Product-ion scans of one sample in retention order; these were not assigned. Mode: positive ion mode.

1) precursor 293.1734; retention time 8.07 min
97.9939 65
122.1038 72
126.0934 90
137.1285 57
166.0430 62
193.1617 57
205.0136 57
221.1245 94
223.1676 60
239.1259 93
245.1526 59
273.1779 64
275.2394 136
277.1766 80
277.2454 90
279.1915 72
291.2277 175
293.1724 999

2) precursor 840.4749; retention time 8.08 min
159.0692 355
159.1180 519
165.0553 355
211.1441 293
269.1202 277
323.1407 304
379.2183 293
400.2537 289
555.2946 367
575.3264 297
591.3141 999
597.2990 421
638.3430 304
648.3881 281
685.3544 269
686.3630 355
823.4420 281
840.4775 859

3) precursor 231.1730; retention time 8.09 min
105.0698 167
119.0819 148
133.0986 283
137.1015 180
145.1042 164
149.0933 292
158.9902 202
161.1009 177
162.0985 167
175.1482 173
178.0674 183
183.1697 186
184.1176 218
188.1167 180
189.1224 161
217.1578 395
229.1512 231
231.1722 999

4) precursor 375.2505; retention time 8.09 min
149.0253 127
149.0586 132
161.1049 100
165.0835 85
179.1412 82
227.1128 91
256.2554 85
267.1291 87
270.1410 91
299.1558 100
305.1620 97
315.1895 101
315.2223 107
373.1968 158
373.2343 146
373.2709 106
373.3148 106
375.2493 999

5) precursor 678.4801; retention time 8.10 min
165.0868 162
184.0750 204
245.2057 133
247.2070 330
283.1266 126
291.2281 130
365.1321 242
365.1958 160
366.1375 215
371.1565 128
375.2489 130
469.3266 133
470.3250 133
505.7845 130
633.3762 128
661.4453 183
675.3539 177
678.4788 999

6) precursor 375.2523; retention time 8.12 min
107.0762 58
149.0609 98
169.1969 100
183.1153 95
191.0834 72
209.1904 90
243.1020 75
260.2423 61
279.1826 104
288.1831 72
315.1923 132
355.3063 78
357.2424 77
373.2002 64
373.2364 145
373.2760 92
373.3121 111
375.2517 999

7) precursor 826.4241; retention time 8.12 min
159.0624 663
184.0728 999
217.0867 509
381.2522 425
390.2101 400
482.3440 406
527.2615 698
577.3383 544
581.2971 796
582.3020 519
586.2669 485
595.3501 406
631.2722 772
665.3892 415
727.3590 420
809.3857 519
810.4013 460
826.4221 791

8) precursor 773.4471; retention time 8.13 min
135.1192 9
161.0804 9
184.0724 24
237.1326 12
243.1155 10
253.1639 11
463.2396 10
551.3210 10
589.2958 12
590.3012 11
592.3879 10
613.3694 22
614.3742 21
615.3740 10
629.3298 47
630.3287 23
771.4822 28
773.4440 999

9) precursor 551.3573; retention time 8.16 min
155.0714 15
156.0755 10
199.0953 22
241.0782 10
259.1131 15
287.1457 16
293.1692 13
293.3095 9
315.1769 18
331.1754 9
341.2023 10
365.1732 10
395.7137 9
425.2121 11
450.2298 9
465.2428 10
549.3156 11
551.3553 999

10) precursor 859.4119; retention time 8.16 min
421.2355 16
527.2601 13
555.2903 13
613.2975 35
614.3041 14
639.3394 15
659.3074 32
660.3027 26
667.3491 39
727.3789 16
755.3932 45
756.3997 26
771.3519 17
772.3569 13
813.3893 13
816.4124 14
855.4568 19
859.4083 999

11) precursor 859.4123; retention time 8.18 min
184.0726 10
467.2402 11
555.2964 14
592.3389 12
613.3004 17
614.2968 14
659.3047 42
660.3069 18
667.3453 49
668.3514 26
727.3650 31
755.3968 37
756.4029 12
771.3550 18
773.3709 10
855.4526 19
856.4434 10
859.4092 999

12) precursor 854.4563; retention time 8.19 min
113.0551 102
141.0518 137
149.1357 102
159.0628 114
165.0549 115
184.0750 95
229.1065 107
301.1664 140
361.2086 108
555.2902 108
591.3169 167
613.2929 161
659.2977 225
667.3497 95
668.3533 109
727.3695 129
755.3900 326
854.4523 999

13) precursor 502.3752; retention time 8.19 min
121.0670 109
165.0900 134
183.9053 80
243.1640 83
271.1586 79
289.1891 79
293.1715 999
293.2390 79
294.1730 155
297.2447 79
355.2087 84
357.1568 79
357.2079 79
359.2067 187
395.0784 80
485.3459 350
486.3576 92
502.3776 172

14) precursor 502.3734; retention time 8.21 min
209.1878 126
223.2031 163
231.1678 102
277.2164 79
279.2267 133
281.2449 101
291.2200 72
293.1732 999
294.1758 219
353.1685 71
359.2001 94
377.2115 83
416.2785 73
447.2129 95
455.4305 72
483.2436 129
485.3429 256
502.3773 112

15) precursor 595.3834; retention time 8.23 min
128.0813 64
134.9920 63
166.0891 64
184.0735 153
279.2214 81
293.1732 136
295.1065 63
301.1414 85
305.1535 70
323.2186 67
328.2397 65
442.7785 72
452.2191 70
480.4104 64
493.8683 66
554.3342 66
593.3981 70
595.3817 999

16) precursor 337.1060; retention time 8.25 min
127.0324 83
196.0972 72
201.0633 77
221.1698 70
233.1891 74
261.0787 71
283.1767 71
293.1705 143
295.1685 71
295.1958 82
313.2245 70
319.2617 81
321.2805 129
322.2358 72
335.1578 88
335.1925 94
335.2591 163
337.1047 999

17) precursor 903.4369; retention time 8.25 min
126.0669 27
151.0814 27
184.0712 46
290.9468 27
301.1645 38
310.9268 32
341.2989 37
401.2400 19
483.2280 25
603.2671 47
740.4083 19
741.4162 19
799.4235 60
800.4195 47
843.4114 33
844.4304 26
859.4446 28
903.4341 999

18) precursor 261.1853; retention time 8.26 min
116.0611 76
137.1299 52
147.1164 62
149.0672 54
152.0651 52
163.0784 56
175.0840 54
175.1083 58
180.1700 70
205.1183 124
206.1332 48
218.1339 75
219.1784 55
245.1853 62
259.1682 49
259.2086 108
261.1844 999

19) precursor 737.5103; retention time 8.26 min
118.0796 58
119.0934 51
161.1428 54
184.0745 498
185.0762 73
293.2833 61
337.1050 54
359.2541 172
360.2590 68
378.2778 154
437.3051 71
455.3221 64
482.2718 90
595.5040 69
734.3579 50
734.5917 61
735.5935 150
737.4993 999

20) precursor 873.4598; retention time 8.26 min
184.0732 286
185.0739 52
301.1642 159
395.2878 84
573.3023 80
661.2701 82
742.4263 58
830.4595 83
870.4760 87
870.5518 95
873.4597 999

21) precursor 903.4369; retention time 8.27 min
124.9998 69
184.0743 116
273.1732 41
301.1648 93
302.1621 49
484.2356 37
535.7906 47
561.2817 41
603.2781 94
604.2654 59
628.6702 49
739.4262 79
740.3872 36
799.4185 84
800.4194 41
801.4364 39
857.3125 44
903.4333 999

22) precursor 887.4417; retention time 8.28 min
133.0971 125
184.0794 135
208.1151 90
301.1618 183
302.1675 66
431.3246 82
467.2935 90
483.2833 79
512.1783 79
587.2791 85
604.5273 85
666.4063 70
723.4124 67
787.5964 107
828.3889 64
884.4783 64
884.9058 78
887.4383 999

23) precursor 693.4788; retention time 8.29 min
99.0422 54
184.0740 192
185.0735 61
185.0939 62
310.2807 58
337.1013 54
339.1055 54
341.2646 67
376.2439 55
391.2887 71
438.1791 57
493.2691 73
549.4905 95
615.1010 57
644.4260 75
656.3802 55
691.5150 61
693.4741 999

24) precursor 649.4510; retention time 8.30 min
125.0253 37
147.0798 46
179.0321 37
184.0726 114
215.1395 38
237.9020 36
267.1715 36
312.1247 37
337.1070 103
338.1070 49
341.2780 45
375.2523 43
426.2399 38
531.2855 50
541.3090 35
647.3828 57
647.4522 38
649.4468 999

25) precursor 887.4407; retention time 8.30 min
141.0503 83
184.0734 105
273.1310 58
287.1702 83
301.1669 129
419.2260 80
493.2703 75
527.2906 91
580.3393 54
755.3948 69
883.4728 86
883.5827 69
884.5500 61
884.5888 122
885.5298 52
887.4392 999

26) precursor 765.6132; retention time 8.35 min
125.0012 69
148.8821 28
154.0612 31
166.0645 22
184.0736 999
185.0750 66
186.0785 58
269.7783 28
341.2688 25
360.2604 26
376.2505 33
405.2909 26
465.2436 29
475.2070 25
487.2744 29
493.2795 29
512.3068 24
765.6075 513

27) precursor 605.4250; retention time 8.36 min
103.0362 113
124.9964 130
133.0842 118
184.0731 999
274.1370 120
297.2396 383
298.2419 130
311.2556 124
321.2422 140
332.2697 150
333.1658 249
334.1690 132
334.2338 124
337.1927 115
337.2840 120
350.1888 182
469.7299 126
605.4210 958

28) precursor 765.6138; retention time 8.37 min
125.0012 46
166.0697 21
184.0736 999
185.0507 23
185.0746 92
186.0809 18
341.2613 17
341.3029 26
453.2505 17
456.3016 26
495.3614 20
512.3450 21
583.5092 23
595.8112 23
628.8101 22
763.4037 27
763.5432 22
765.6120 462

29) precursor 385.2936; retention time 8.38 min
97.1022 63
101.0794 62
129.0534 63
137.0961 58
145.0974 54
176.1486 57
180.1702 58
181.0496 167
184.0766 113
193.1232 61
255.1244 81
265.2104 47
277.7017 64
279.1984 60
304.1888 87
364.7952 53
383.0009 61
385.2921 999

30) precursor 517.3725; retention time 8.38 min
110.8713 23
149.0885 24
223.2047 64
293.1716 29
293.2451 81
294.1754 28
294.2809 59
297.2399 999
298.2451 95
311.2552 29
385.3280 24
436.3245 24
499.3558 26
500.3728 25
502.2842 24
515.2843 24
515.4017 23
517.3711 613

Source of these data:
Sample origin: Tunicata
Mass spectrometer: Bruker Maxis qTOF
Preparation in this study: Tunicate extracts analysed on a Bruker Maxis qTOF mass spectrometer.
Material: tunicate extract
Method: Bruker Maxis qTOF
Setting: South Africa marine collection
Study: South African Tunicate Collection
